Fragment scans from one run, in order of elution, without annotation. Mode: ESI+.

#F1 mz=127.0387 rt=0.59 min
• 84.9596 | 92
• 85.9636 | 7
• 102.9690 | 28
• 107.9673 | 11
• 108.9089 | 7
• 109.0197 | 7
• 122.0277 | 10
• 127.0371 | 100

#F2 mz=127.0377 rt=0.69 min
• 84.9595 | 84
• 102.9691 | 15
• 116.9705 | 6
• 127.0389 | 100

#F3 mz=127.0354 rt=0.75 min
• 84.9594 | 59
• 85.9522 | 3
• 90.0192 | 4
• 99.0439 | 4
• 102.9427 | 4
• 102.9691 | 14
• 103.0825 | 3
• 109.0292 | 7
• 109.0651 | 4
• 114.0452 | 8
• 120.9803 | 8
• 127.0381 | 100

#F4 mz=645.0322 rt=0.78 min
• 272.9775 | 100
• 282.8744 | 53
• 294.8844 | 61
• 317.1970 | 50
• 331.1934 | 55
• 345.2017 | 47
• 350.9121 | 68
• 357.0399 | 55
• 376.0692 | 66
• 395.0764 | 53
• 412.3058 | 58
• 423.7527 | 63
• 447.2405 | 63
• 464.8705 | 76
• 511.9194 | 55
• 520.4011 | 76
• 530.3966 | 74
• 539.7935 | 50
• 564.9955 | 63
• 576.8635 | 58
• 583.1562 | 50
• 618.7552 | 58

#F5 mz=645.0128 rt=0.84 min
• 263.9902 | 12
• 284.0875 | 18
• 328.8346 | 11
• 351.0934 | 11
• 360.1631 | 17
• 372.3284 | 11
• 388.2304 | 12
• 438.4283 | 11
• 458.9553 | 10
• 469.1682 | 16
• 487.2575 | 13
• 506.3708 | 16
• 520.2809 | 12
• 521.9400 | 13
• 540.0025 | 11
• 542.0406 | 12
• 552.0394 | 12
• 565.0781 | 12
• 581.5761 | 11
• 620.2020 | 12
• 626.0770 | 17
• 645.0139 | 100

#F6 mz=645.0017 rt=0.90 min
• 177.9146 | 56
• 216.9286 | 67
• 306.0278 | 54
• 350.9597 | 41
• 387.3443 | 69
• 388.1154 | 54
• 395.8477 | 90
• 399.3629 | 74
• 406.8109 | 69
• 414.8157 | 59
• 416.9052 | 46
• 427.9176 | 80
• 428.3173 | 69
• 450.2824 | 54
• 465.2224 | 72
• 492.8086 | 100
• 531.9434 | 69
• 555.6111 | 59
• 564.5659 | 56
• 617.7698 | 62
• 624.0227 | 72

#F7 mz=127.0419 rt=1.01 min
• 82.0646 | 5
• 84.9588 | 78
• 102.9698 | 42
• 109.0310 | 10
• 114.9679 | 5
• 117.0163 | 5
• 120.9700 | 5
• 120.9910 | 8
• 127.0380 | 100

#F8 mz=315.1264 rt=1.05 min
• 81.0586 | 6
• 105.0330 | 12
• 149.0204 | 7
• 149.0593 | 100
• 150.0631 | 11
• 176.9377 | 7
• 214.9328 | 6
• 218.9335 | 5
• 227.0590 | 7
• 242.9718 | 8
• 247.0462 | 6
• 248.9017 | 6
• 250.0635 | 12
• 275.1420 | 6
• 277.0249 | 5
• 287.8894 | 9
• 293.8905 | 6
• 304.1820 | 9
• 313.2310 | 9

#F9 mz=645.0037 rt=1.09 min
• 178.9101 | 61
• 311.1582 | 58
• 323.1857 | 56
• 331.2207 | 67
• 337.2019 | 92
• 344.2494 | 53
• 348.9738 | 56
• 362.3770 | 83
• 388.8841 | 56
• 393.9750 | 81
• 395.9052 | 94
• 450.9057 | 86
• 451.9330 | 92
• 454.9323 | 78
• 491.7176 | 56
• 521.2911 | 64
• 525.1829 | 78
• 545.1776 | 78
• 578.8292 | 92
• 585.6341 | 53
• 597.4979 | 67
• 640.7427 | 100

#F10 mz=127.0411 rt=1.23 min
• 81.0109 | 7
• 81.0354 | 6
• 84.9589 | 100
• 102.9587 | 14
• 108.0441 | 8
• 109.0271 | 6
• 127.0382 | 65

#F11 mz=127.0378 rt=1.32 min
• 84.9593 | 67
• 102.9708 | 14
• 108.0442 | 15
• 118.9605 | 7
• 120.9794 | 15
• 127.0386 | 100

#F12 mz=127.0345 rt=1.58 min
• 84.9598 | 100
• 99.0478 | 9
• 102.9694 | 12
• 109.0297 | 7
• 110.0628 | 6

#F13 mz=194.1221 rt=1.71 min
• 89.0589 | 8
• 111.1187 | 5
• 119.0779 | 6
• 135.0429 | 41
• 148.0407 | 8
• 150.9376 | 6
• 152.9694 | 5
• 170.9787 | 18
• 171.0441 | 9
• 176.0686 | 5
• 176.9216 | 9
• 183.0188 | 7
• 192.0156 | 14
• 194.1200 | 100

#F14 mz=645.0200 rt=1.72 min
• 297.8416 | 60
• 300.9971 | 83
• 333.8499 | 55
• 337.0890 | 53
• 370.9054 | 62
• 392.9361 | 64
• 407.0477 | 53
• 415.1204 | 55
• 417.2154 | 51
• 417.8261 | 51
• 420.8551 | 49
• 456.3698 | 62
• 512.3875 | 62
• 515.0079 | 60
• 526.3434 | 49
• 526.6688 | 49
• 536.9827 | 68
• 553.3935 | 53
• 554.4858 | 57
• 612.7150 | 57
• 619.1472 | 55
• 645.0226 | 100

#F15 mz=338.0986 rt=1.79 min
• 88.0378 | 67
• 99.0320 | 67
• 125.1342 | 65
• 128.9887 | 67
• 165.0070 | 74
• 218.0351 | 100
• 241.0017 | 56
• 248.0053 | 47
• 250.1062 | 42
• 262.8599 | 37
• 291.0252 | 42
• 306.9775 | 37
• 314.2115 | 44
• 331.1561 | 51
• 331.2113 | 54
• 332.8958 | 40

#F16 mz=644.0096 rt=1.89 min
• 148.0409 | 7
• 210.9690 | 4
• 309.1783 | 5
• 320.7851 | 6
• 394.8973 | 5
• 417.3097 | 5
• 420.3646 | 6
• 435.0765 | 6
• 479.2731 | 4
• 488.7333 | 6
• 495.0660 | 6
• 497.1995 | 5
• 501.9140 | 7
• 530.9108 | 5
• 558.4020 | 5
• 589.4855 | 5
• 593.8029 | 7
• 601.9767 | 5
• 602.0726 | 10
• 611.5165 | 7
• 641.0488 | 10
• 644.0092 | 100

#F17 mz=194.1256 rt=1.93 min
• 84.9611 | 30
• 129.0170 | 20
• 135.0438 | 100
• 142.9810 | 16
• 149.0211 | 15
• 152.9635 | 27
• 161.0463 | 24
• 170.9801 | 20
• 176.9727 | 24
• 188.9768 | 16
• 191.1239 | 26

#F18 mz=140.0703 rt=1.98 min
• 94.0640 | 67
• 98.1059 | 61
• 114.0255 | 89
• 116.9612 | 72
• 119.0393 | 100
• 128.0396 | 67

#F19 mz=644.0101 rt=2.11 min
• 126.0555 | 7
• 149.0065 | 6
• 293.9292 | 5
• 334.4068 | 7
• 339.1808 | 5
• 372.8549 | 7
• 411.1764 | 5
• 437.5080 | 6
• 446.9502 | 7
• 466.0036 | 6
• 472.2607 | 9
• 475.5098 | 11
• 476.9852 | 6
• 477.2574 | 6
• 483.0035 | 6
• 484.2754 | 5
• 529.9997 | 7
• 544.5383 | 6
• 562.8267 | 5
• 621.8988 | 9
• 641.0102 | 7
• 644.0116 | 100

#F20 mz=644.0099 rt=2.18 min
• 183.0278 | 9
• 284.8590 | 8
• 296.0797 | 9
• 307.0098 | 7
• 308.9362 | 8
• 347.1800 | 7
• 389.9520 | 9
• 424.8883 | 10
• 448.9423 | 8
• 454.8947 | 7
• 467.8637 | 8
• 469.8126 | 9
• 478.7566 | 8
• 486.1916 | 7
• 500.4970 | 11
• 534.9107 | 7
• 540.9366 | 7
• 550.6540 | 8
• 574.5903 | 17
• 622.0364 | 11
• 641.0034 | 7
• 644.0113 | 100

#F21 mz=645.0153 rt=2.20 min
• 161.0036 | 43
• 208.9206 | 26
• 296.9290 | 33
• 314.1317 | 38
• 314.9377 | 31
• 363.9310 | 29
• 368.9012 | 43
• 401.1441 | 29
• 405.8822 | 42
• 459.4872 | 27
• 461.8286 | 42
• 489.8003 | 31
• 518.8372 | 43
• 524.1271 | 32
• 542.0085 | 35
• 554.9305 | 26
• 566.0224 | 27
• 578.4279 | 30
• 582.8939 | 33
• 600.0841 | 27
• 622.0322 | 39
• 645.0081 | 100

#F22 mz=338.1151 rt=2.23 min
• 102.9632 | 44
• 105.0330 | 56
• 136.9854 | 51
• 187.9992 | 54
• 198.9763 | 59
• 216.9140 | 64
• 228.9194 | 64
• 232.9280 | 74
• 234.9271 | 100
• 239.1219 | 44
• 248.9586 | 69
• 257.1053 | 46
• 263.7210 | 54
• 276.1270 | 90
• 304.9260 | 64
• 309.1075 | 74
• 312.9025 | 56
• 313.2025 | 77
• 314.9080 | 51
• 316.1548 | 92
• 331.1680 | 46
• 331.2114 | 80

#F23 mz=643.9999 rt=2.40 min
• 193.0332 | 64
• 235.0195 | 61
• 274.9184 | 58
• 292.9489 | 61
• 309.9234 | 69
• 320.8528 | 83
• 337.1992 | 58
• 386.3017 | 100
• 391.0221 | 61
• 402.1372 | 64
• 404.8733 | 75
• 415.3467 | 94
• 458.3560 | 81
• 488.8265 | 61
• 511.1739 | 61
• 511.3500 | 61
• 525.2354 | 97
• 541.9482 | 64
• 560.8873 | 69
• 568.8611 | 100
• 587.8056 | 69
• 604.0817 | 67

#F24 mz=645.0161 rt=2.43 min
• 216.9428 | 43
• 250.8871 | 47
• 251.0666 | 80
• 352.9179 | 57
• 371.2053 | 45
• 374.9117 | 67
• 376.3542 | 84
• 402.9944 | 47
• 411.8830 | 51
• 472.7843 | 65
• 489.3266 | 59
• 501.0123 | 51
• 516.7957 | 45
• 523.2603 | 65
• 538.9469 | 45
• 541.9205 | 57
• 566.5626 | 61
• 569.5410 | 47
• 570.0484 | 98
• 585.4321 | 45
• 585.7513 | 45
• 645.0129 | 100

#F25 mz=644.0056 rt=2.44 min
• 289.0063 | 5
• 316.1003 | 7
• 320.9971 | 11
• 333.3929 | 5
• 340.8041 | 7
• 353.8331 | 6
• 363.0709 | 7
• 398.9885 | 5
• 416.9642 | 5
• 447.9056 | 6
• 486.9147 | 5
• 540.2514 | 7
• 546.0461 | 7
• 550.3798 | 6
• 558.0238 | 6
• 561.3943 | 7
• 577.3629 | 5
• 596.4431 | 6
• 599.1332 | 7
• 605.0016 | 6
• 611.6801 | 5
• 644.0106 | 100

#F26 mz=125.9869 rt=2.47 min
• 84.0153 | 9
• 84.9600 | 100
• 97.0274 | 8
• 102.9701 | 20
• 103.9505 | 4
• 116.8803 | 10

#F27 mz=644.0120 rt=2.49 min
• 198.9976 | 8
• 263.0861 | 9
• 279.0483 | 7
• 280.2263 | 8
• 373.1047 | 8
• 397.9268 | 10
• 400.8365 | 10
• 446.0684 | 10
• 451.6898 | 9
• 476.8371 | 7
• 485.2036 | 7
• 524.5353 | 7
• 535.3972 | 10
• 538.2726 | 9
• 539.2008 | 8
• 548.8743 | 8
• 561.2392 | 8
• 566.9228 | 10
• 575.8475 | 9
• 602.0411 | 12
• 612.5790 | 8
• 644.0133 | 100

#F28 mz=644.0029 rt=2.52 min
• 210.9530 | 8
• 281.0541 | 6
• 327.9881 | 8
• 347.0870 | 6
• 375.9410 | 9
• 411.9809 | 6
• 461.2565 | 7
• 468.9680 | 7
• 487.0099 | 8
• 487.4568 | 9
• 515.0313 | 8
• 515.7672 | 7
• 527.9692 | 9
• 536.4006 | 8
• 553.9318 | 8
• 572.7067 | 6
• 573.6693 | 7
• 597.7722 | 6
• 605.4946 | 6
• 622.0284 | 10
• 635.1091 | 10
• 644.0088 | 100

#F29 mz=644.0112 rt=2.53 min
• 239.9801 | 7
• 287.9488 | 9
• 326.3965 | 8
• 337.2028 | 10
• 350.3747 | 7
• 362.9449 | 7
• 389.1578 | 9
• 391.8404 | 15
• 399.4297 | 9
• 422.9552 | 10
• 429.0341 | 12
• 474.7481 | 7
• 478.2638 | 9
• 504.9554 | 7
• 520.1231 | 13
• 583.3386 | 8
• 591.1374 | 9
• 591.6886 | 9
• 606.3021 | 10
• 622.0238 | 13
• 639.2977 | 8
• 644.0104 | 100

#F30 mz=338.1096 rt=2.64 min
• 99.0467 | 100
• 136.0089 | 78
• 139.9639 | 54
• 220.0258 | 70
• 221.9307 | 65
• 240.1339 | 59
• 240.9470 | 54
• 247.9365 | 54
• 250.9449 | 70
• 261.0706 | 46
• 268.9023 | 54
• 269.9224 | 57
• 286.0883 | 70
• 294.0164 | 76
• 296.1292 | 62
• 303.0354 | 57
• 312.9247 | 57
• 313.2131 | 81
• 313.9126 | 68
• 326.8980 | 59
• 331.2331 | 95
• 333.0047 | 43

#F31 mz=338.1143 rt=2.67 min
• 81.0324 | 100
• 152.9826 | 54
• 214.9485 | 65
• 218.8957 | 68
• 219.2050 | 65
• 230.8721 | 49
• 234.1058 | 49
• 237.0279 | 84
• 246.9231 | 54
• 247.9319 | 78
• 256.8944 | 49
• 265.1032 | 81
• 279.1221 | 65
• 297.2002 | 49
• 303.9772 | 81
• 309.9069 | 86
• 314.2100 | 54
• 332.8338 | 54
• 334.9991 | 62
• 335.1140 | 57
• 336.1094 | 76
• 336.1537 | 70

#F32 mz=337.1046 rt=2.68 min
• 98.9853 | 3
• 126.9435 | 4
• 127.1128 | 5
• 169.0451 | 6
• 206.0023 | 3
• 209.0663 | 3
• 248.9650 | 3
• 265.0633 | 4
• 265.9679 | 5
• 285.1267 | 4
• 293.9695 | 4
• 295.1841 | 4
• 297.1075 | 4
• 300.7723 | 3
• 301.0897 | 5
• 307.1559 | 3
• 308.9026 | 4
• 314.2125 | 3
• 315.9127 | 5
• 316.0704 | 4
• 335.1724 | 7
• 337.1047 | 100

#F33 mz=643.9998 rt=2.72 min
• 149.0601 | 67
• 177.0189 | 65
• 347.0490 | 50
• 352.8513 | 58
• 375.9867 | 65
• 382.0381 | 71
• 413.4921 | 56
• 450.9160 | 83
• 452.1235 | 54
• 470.0859 | 62
• 477.9922 | 48
• 478.2479 | 58
• 531.4575 | 50
• 541.4993 | 92
• 568.5055 | 58
• 572.9613 | 58
• 573.4252 | 54
• 576.1406 | 50
• 582.8770 | 73
• 592.9308 | 62
• 601.2338 | 52
• 640.9984 | 100

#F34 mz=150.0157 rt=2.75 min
• 84.9959 | 10
• 104.0087 | 15
• 116.9668 | 18
• 118.9054 | 8
• 119.0068 | 7
• 121.0722 | 5
• 121.9862 | 8
• 122.0135 | 7
• 126.9688 | 6
• 128.0245 | 9
• 132.0006 | 22
• 138.0329 | 11
• 146.0302 | 13
• 150.0137 | 100

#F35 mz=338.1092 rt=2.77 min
• 125.0348 | 14
• 177.9743 | 18
• 201.0058 | 14
• 210.8631 | 20
• 212.9870 | 13
• 226.0087 | 15
• 237.0339 | 15
• 247.9873 | 14
• 277.2293 | 20
• 277.9894 | 27
• 283.9919 | 22
• 284.9599 | 13
• 304.9781 | 14
• 305.8315 | 21
• 306.9090 | 24
• 307.0080 | 14
• 319.0598 | 18
• 319.1956 | 20
• 331.2182 | 27
• 333.1263 | 14
• 333.9455 | 31
• 338.1050 | 100

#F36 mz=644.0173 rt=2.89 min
• 228.9479 | 11
• 337.1091 | 10
• 362.7086 | 8
• 362.9185 | 10
• 436.0621 | 8
• 478.0575 | 7
• 483.9403 | 10
• 496.4181 | 9
• 501.3396 | 12
• 512.7536 | 8
• 526.2722 | 8
• 549.5461 | 10
• 550.7555 | 8
• 562.6786 | 8
• 571.7639 | 17
• 593.0894 | 9
• 595.4241 | 13
• 596.9069 | 8
• 614.0961 | 8
• 641.0068 | 9
• 642.0728 | 8
• 644.0099 | 100

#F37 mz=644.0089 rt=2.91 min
• 198.0047 | 8
• 226.1544 | 7
• 236.8770 | 9
• 416.9791 | 6
• 417.8720 | 7
• 421.3357 | 6
• 435.0796 | 7
• 465.0224 | 7
• 498.7682 | 7
• 505.0850 | 10
• 506.8913 | 7
• 516.6106 | 9
• 528.7882 | 8
• 530.8684 | 7
• 531.4943 | 8
• 533.5239 | 10
• 564.8273 | 7
• 573.7226 | 7
• 585.5067 | 9
• 641.0287 | 11
• 642.3041 | 10
• 644.0141 | 100

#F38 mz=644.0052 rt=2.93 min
• 185.0622 | 9
• 267.1164 | 8
• 290.8819 | 7
• 291.0506 | 8
• 317.1008 | 12
• 324.1588 | 11
• 411.7848 | 9
• 411.9317 | 7
• 424.4320 | 13
• 469.1729 | 8
• 485.5652 | 10
• 498.5127 | 8
• 520.9139 | 7
• 538.0087 | 8
• 539.4346 | 7
• 546.8820 | 7
• 551.9767 | 11
• 556.8270 | 8
• 560.1705 | 7
• 570.2620 | 8
• 641.6138 | 11
• 644.0131 | 100

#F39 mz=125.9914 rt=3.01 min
• 84.9603 | 100
• 102.9627 | 17
• 108.0327 | 11
• 113.0187 | 9
• 120.9824 | 9

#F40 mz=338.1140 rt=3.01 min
• 124.9908 | 18
• 149.0045 | 22
• 160.1421 | 35
• 197.0083 | 22
• 200.0205 | 58
• 206.1059 | 25
• 209.0742 | 23
• 227.9808 | 27
• 238.0238 | 21
• 239.9407 | 19
• 242.0494 | 23
• 273.9318 | 27
• 298.0654 | 22
• 304.9848 | 22
• 305.2110 | 22
• 308.9879 | 19
• 313.9521 | 30
• 314.9276 | 27
• 315.0636 | 23
• 319.0900 | 19
• 331.2127 | 18
• 338.1118 | 100

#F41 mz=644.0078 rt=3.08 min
• 173.1264 | 9
• 367.2661 | 9
• 423.0257 | 8
• 425.4577 | 10
• 463.0707 | 9
• 468.0652 | 12
• 491.6881 | 8
• 494.4627 | 12
• 497.0042 | 8
• 502.9238 | 9
• 512.0782 | 10
• 518.9420 | 9
• 524.8334 | 9
• 540.4000 | 9
• 541.8304 | 9
• 551.1229 | 10
• 580.7928 | 8
• 591.1252 | 9
• 594.9422 | 9
• 636.1528 | 11
• 641.6349 | 12
• 644.0112 | 100

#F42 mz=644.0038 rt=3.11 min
• 131.0051 | 8
• 160.9209 | 8
• 203.0627 | 8
• 215.0868 | 10
• 224.9587 | 8
• 368.1068 | 11
• 432.1791 | 8
• 461.3330 | 10
• 473.9250 | 10
• 480.4771 | 8
• 510.9289 | 9
• 515.7527 | 9
• 524.9596 | 10
• 526.2643 | 8
• 528.8036 | 9
• 533.0477 | 8
• 553.9918 | 9
• 559.4187 | 11
• 559.9183 | 8
• 577.8516 | 9
• 601.2490 | 9
• 644.0078 | 100

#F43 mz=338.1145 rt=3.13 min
• 83.0210 | 69
• 132.0467 | 56
• 172.9355 | 58
• 221.0311 | 64
• 227.8793 | 89
• 237.1380 | 100
• 242.0316 | 89
• 246.9230 | 56
• 250.9288 | 67
• 281.8482 | 44
• 284.7930 | 67
• 289.9020 | 56
• 295.1906 | 53
• 300.9319 | 53
• 315.8797 | 92
• 318.0439 | 50
• 320.1690 | 58
• 322.9245 | 78
• 326.8833 | 69
• 326.9570 | 83
• 332.2126 | 61
• 332.8988 | 44

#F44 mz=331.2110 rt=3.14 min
• 99.0349 | 8
• 128.9771 | 8
• 149.0585 | 18
• 159.0873 | 8
• 178.9305 | 8
• 204.9657 | 13
• 212.0052 | 15
• 227.8866 | 7
• 231.0367 | 14
• 254.8717 | 8
• 267.8562 | 16
• 279.9383 | 9
• 286.2602 | 8
• 289.0255 | 9
• 295.9943 | 11
• 299.9509 | 11
• 302.8687 | 12
• 302.9863 | 8
• 316.8651 | 8
• 321.9295 | 9
• 329.1874 | 23
• 331.2082 | 100

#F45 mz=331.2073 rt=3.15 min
• 84.9587 | 6
• 149.0596 | 9
• 172.0781 | 6
• 184.9699 | 6
• 185.9673 | 6
• 193.9686 | 6
• 195.9068 | 8
• 215.1291 | 7
• 219.0181 | 6
• 259.0011 | 6
• 263.0745 | 5
• 278.9830 | 5
• 286.9168 | 6
• 288.9363 | 6
• 296.2291 | 6
• 300.9367 | 7
• 305.8841 | 7
• 309.1807 | 8
• 318.9606 | 6
• 319.7170 | 6
• 329.1904 | 16
• 331.2061 | 100

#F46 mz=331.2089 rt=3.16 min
• 125.0213 | 4
• 149.0583 | 9
• 169.0126 | 5
• 174.0945 | 7
• 188.0170 | 5
• 193.9169 | 5
• 208.9462 | 4
• 227.9444 | 4
• 234.9301 | 8
• 238.9101 | 5
• 240.9187 | 4
• 250.8634 | 4
• 264.8833 | 4
• 269.0487 | 4
• 281.1705 | 4
• 287.9130 | 5
• 288.9995 | 4
• 300.9167 | 5
• 313.2015 | 5
• 313.7006 | 5
• 329.1929 | 18
• 331.2089 | 100

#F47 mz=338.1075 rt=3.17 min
• 98.9736 | 15
• 165.0903 | 15
• 167.0208 | 9
• 181.0497 | 11
• 181.9709 | 11
• 204.9500 | 10
• 227.0772 | 17
• 229.0036 | 11
• 256.0454 | 11
• 262.9373 | 11
• 268.8705 | 13
• 269.1801 | 11
• 281.9399 | 16
• 284.9334 | 13
• 292.9572 | 11
• 294.8726 | 13
• 295.1980 | 13
• 297.9601 | 14
• 306.9527 | 13
• 318.9617 | 10
• 329.1215 | 15
• 338.1057 | 100

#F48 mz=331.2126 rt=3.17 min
• 74.9310 | 19
• 133.0674 | 21
• 136.0091 | 25
• 149.0608 | 50
• 150.9456 | 22
• 162.9196 | 21
• 192.0456 | 19
• 195.0380 | 27
• 238.0900 | 23
• 260.9986 | 23
• 267.1433 | 22
• 274.0906 | 23
• 279.0649 | 23
• 283.2065 | 36
• 284.8826 | 21
• 285.1469 | 20
• 288.0999 | 23
• 296.1364 | 23
• 303.8887 | 28
• 309.9038 | 27
• 329.0156 | 28
• 329.1902 | 100

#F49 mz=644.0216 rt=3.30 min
• 234.0152 | 13
• 254.0711 | 11
• 303.1604 | 8
• 322.9386 | 9
• 342.8017 | 9
• 350.0572 | 8
• 350.8233 | 9
• 381.9604 | 9
• 406.8680 | 9
• 423.1394 | 9
• 465.2639 | 10
• 482.8888 | 8
• 510.0107 | 9
• 520.8605 | 8
• 534.1415 | 9
• 538.7184 | 8
• 539.0907 | 8
• 542.9635 | 9
• 543.9222 | 8
• 567.9334 | 9
• 608.9626 | 12
• 644.0123 | 100

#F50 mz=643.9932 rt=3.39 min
• 165.1077 | 50
• 330.8924 | 52
• 339.7921 | 62
• 339.9210 | 48
• 408.2753 | 46
• 423.8304 | 54
• 443.9527 | 62
• 483.4540 | 48
• 483.5107 | 57
• 500.5078 | 66
• 515.4625 | 59
• 519.7683 | 46
• 528.4053 | 59
• 531.6261 | 50
• 537.8644 | 46
• 547.9965 | 46
• 560.4661 | 84
• 563.4225 | 48
• 563.7504 | 59
• 583.7842 | 46
• 598.1034 | 55
• 641.0119 | 100

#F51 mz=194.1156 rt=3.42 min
• 84.9563 | 5
• 103.9555 | 6
• 113.9613 | 6
• 116.0010 | 5
• 116.9930 | 7
• 121.9880 | 6
• 128.0394 | 7
• 135.0698 | 9
• 159.0136 | 7
• 162.0282 | 9
• 164.0024 | 7
• 170.9723 | 12
• 172.0565 | 11
• 176.0299 | 10
• 179.0007 | 8
• 188.9970 | 5
• 191.1352 | 7
• 194.1179 | 100

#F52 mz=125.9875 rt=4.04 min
• 84.9589 | 100
• 102.9705 | 15
• 103.0214 | 4
• 110.0360 | 3
• 116.0008 | 5

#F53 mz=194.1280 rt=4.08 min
• 85.0504 | 31
• 89.0594 | 31
• 109.0054 | 31
• 133.0908 | 25
• 135.0453 | 100
• 136.0431 | 27
• 150.0477 | 30
• 151.0980 | 32
• 160.9695 | 26
• 164.0287 | 58
• 164.9637 | 40
• 168.0344 | 57
• 171.0887 | 34
• 177.0145 | 25

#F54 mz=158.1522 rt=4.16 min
• 74.9302 | 6
• 76.9270 | 7
• 98.9849 | 9
• 102.0924 | 6
• 107.9484 | 6
• 116.9913 | 7
• 117.9385 | 5
• 124.0433 | 5
• 125.0049 | 12
• 128.9553 | 6
• 131.9753 | 8
• 139.0044 | 6
• 139.1105 | 6
• 141.0099 | 7
• 147.0735 | 11
• 147.1078 | 9
• 151.9739 | 8
• 155.0405 | 10
• 158.1561 | 100

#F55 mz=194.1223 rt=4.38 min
• 99.0434 | 28
• 135.0161 | 33
• 135.0426 | 100
• 136.0092 | 27
• 148.0859 | 23
• 152.9500 | 26
• 156.9774 | 26
• 170.9698 | 26
• 172.9688 | 32
• 191.0025 | 28

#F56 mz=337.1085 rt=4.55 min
• 133.0173 | 70
• 155.9535 | 78
• 170.1242 | 54
• 203.1061 | 52
• 222.8853 | 57
• 232.8766 | 39
• 237.9846 | 100
• 241.8877 | 70
• 242.8677 | 61
• 260.0438 | 61
• 263.0022 | 43
• 264.7466 | 67
• 264.9611 | 43
• 265.2515 | 52
• 290.0389 | 59
• 293.0017 | 50
• 303.1401 | 39
• 306.2497 | 52
• 309.8561 | 41
• 322.9090 | 46
• 331.2087 | 65
• 335.1832 | 41

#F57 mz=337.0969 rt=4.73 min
• 137.0078 | 51
• 172.9506 | 38
• 180.9080 | 45
• 187.1118 | 49
• 187.9690 | 38
• 224.9378 | 36
• 244.0879 | 40
• 250.9874 | 36
• 266.9118 | 40
• 270.0255 | 40
• 275.9553 | 51
• 278.1186 | 56
• 295.2043 | 38
• 298.9188 | 47
• 313.0574 | 33
• 314.0211 | 33
• 314.2114 | 67
• 317.1838 | 45
• 330.7584 | 33
• 331.2170 | 100
• 332.2217 | 40
• 333.2097 | 35

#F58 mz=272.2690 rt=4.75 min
• 106.0898 | 19
• 139.0708 | 17
• 150.9332 | 10
• 169.0828 | 12
• 172.8893 | 19
• 175.0261 | 19
• 194.9321 | 18
• 208.9671 | 20
• 212.0823 | 20
• 212.1221 | 25
• 219.0094 | 10
• 230.2446 | 18
• 232.9721 | 16
• 238.9159 | 16
• 240.0201 | 12
• 254.2487 | 100
• 256.2648 | 11
• 269.7011 | 16

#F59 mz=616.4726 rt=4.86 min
• 97.0889 | 26
• 125.9944 | 24
• 175.1297 | 28
• 186.9617 | 30
• 229.9221 | 23
• 232.9203 | 23
• 244.9231 | 43
• 263.9497 | 25
• 269.9376 | 38
• 287.9485 | 24
• 289.9490 | 28
• 290.9274 | 34
• 331.9557 | 55
• 349.9758 | 36
• 351.9534 | 30
• 373.9679 | 40
• 393.9751 | 32
• 411.9778 | 31
• 413.9791 | 56
• 458.7527 | 26
• 475.9966 | 39
• 540.0111 | 100

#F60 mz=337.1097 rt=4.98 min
• 98.9793 | 48
• 172.9868 | 40
• 217.0050 | 33
• 224.0440 | 40
• 228.9738 | 42
• 235.0462 | 79
• 243.9193 | 33
• 257.0858 | 100
• 262.9065 | 56
• 271.9733 | 44
• 277.1777 | 38
• 279.8596 | 42
• 283.0113 | 56
• 289.0190 | 44
• 293.8528 | 65
• 303.2385 | 52
• 315.0706 | 69
• 322.3973 | 65
• 331.2147 | 88
• 331.9212 | 83
• 333.0633 | 48
• 335.2073 | 60

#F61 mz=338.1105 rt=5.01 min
• 137.0473 | 12
• 157.0209 | 17
• 189.0736 | 17
• 207.0912 | 11
• 224.9216 | 18
• 248.9369 | 11
• 252.9497 | 10
• 256.8826 | 11
• 263.9245 | 11
• 267.9974 | 17
• 270.0056 | 27
• 270.8799 | 10
• 278.2500 | 16
• 288.1523 | 9
• 289.1620 | 9
• 289.9706 | 10
• 294.8992 | 17
• 313.2005 | 20
• 330.9148 | 9
• 334.8810 | 16
• 335.0072 | 11
• 338.1097 | 100

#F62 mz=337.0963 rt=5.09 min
• 76.0145 | 49
• 99.9876 | 51
• 123.0788 | 43
• 166.9812 | 53
• 203.9880 | 41
• 209.1447 | 55
• 218.8661 | 45
• 222.9380 | 49
• 246.9324 | 51
• 272.0308 | 61
• 272.1007 | 57
• 275.1625 | 47
• 283.2194 | 57
• 290.9903 | 53
• 293.1356 | 47
• 296.9850 | 47
• 298.8988 | 49
• 305.9972 | 100
• 312.0125 | 67
• 312.9100 | 41
• 313.0057 | 41
• 319.2395 | 59

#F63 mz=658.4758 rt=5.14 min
• 117.0891 | 100
• 175.1316 | 42
• 175.2018 | 11
• 233.1752 | 14
• 235.1828 | 9
• 239.0311 | 8
• 241.0945 | 11
• 246.1017 | 13
• 291.2116 | 17
• 306.9039 | 9
• 312.8807 | 11
• 439.0034 | 9
• 492.9292 | 9
• 493.2867 | 9
• 546.0502 | 8
• 553.0708 | 10
• 600.9290 | 9
• 616.1144 | 9
• 622.9684 | 8
• 627.0102 | 9
• 631.0060 | 9
• 650.0029 | 9

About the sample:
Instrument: impact
Method: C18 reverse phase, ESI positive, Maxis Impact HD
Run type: blank
Data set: Malawi Legume Study
